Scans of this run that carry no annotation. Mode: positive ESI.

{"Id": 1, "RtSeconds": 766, "peaks": [[430.90, 50], [510.40, 100], [510.65, 100], [510.90, 50], [511.15, 50], [511.60, 100], [512.30, 50], [512.60, 50], [522.20, 50], [522.40, 50], [541.50, 50], [724.10, 50], [839.20, 50]]}

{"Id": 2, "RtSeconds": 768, "peaks": [[509.70, 33], [510.30, 33], [510.50, 100], [510.85, 33], [511.40, 33], [511.80, 33], [513.00, 33], [566.70, 33], [606.60, 33], [650.80, 33], [856.10, 33]]}

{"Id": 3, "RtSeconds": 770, "peaks": [[510.15, 50], [511.90, 50], [537.80, 50], [565.10, 50], [738.80, 100], [745.70, 100]]}

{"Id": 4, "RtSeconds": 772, "peaks": [[510.70, 50], [511.05, 50], [511.30, 50], [621.10, 100], [650.70, 100]]}

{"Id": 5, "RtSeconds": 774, "peaks": [[550.80, 100], [582.30, 50]]}

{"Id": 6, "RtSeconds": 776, "peaks": [[510.30, 100]]}

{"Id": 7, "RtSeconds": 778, "peaks": [[510.10, 100], [565.40, 100], [709.60, 100], [1056.00, 100]]}

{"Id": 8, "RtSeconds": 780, "peaks": [[430.00, 100]]}

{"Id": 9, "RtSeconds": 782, "peaks": [[509.90, 100], [523.00, 100], [523.40, 100], [653.00, 100], [662.50, 100], [893.80, 100]]}

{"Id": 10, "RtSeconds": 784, "peaks": [[549.70, 100], [668.80, 100]]}

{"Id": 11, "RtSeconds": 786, "peaks": [[511.30, 100], [788.70, 100]]}

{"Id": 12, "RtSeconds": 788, "peaks": [[495.60, 100], [622.80, 100], [636.70, 100]]}

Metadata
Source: Mus musculus
MS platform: ABI Sciex 4000 QTrap
Run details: material: cultured mouse embryonic fibroblasts; method: reversed phase, PC detection; chromatography: Reversed phase; Aquity BEH C18 (150 × 1.0 mm, 1.7 μm)
Project: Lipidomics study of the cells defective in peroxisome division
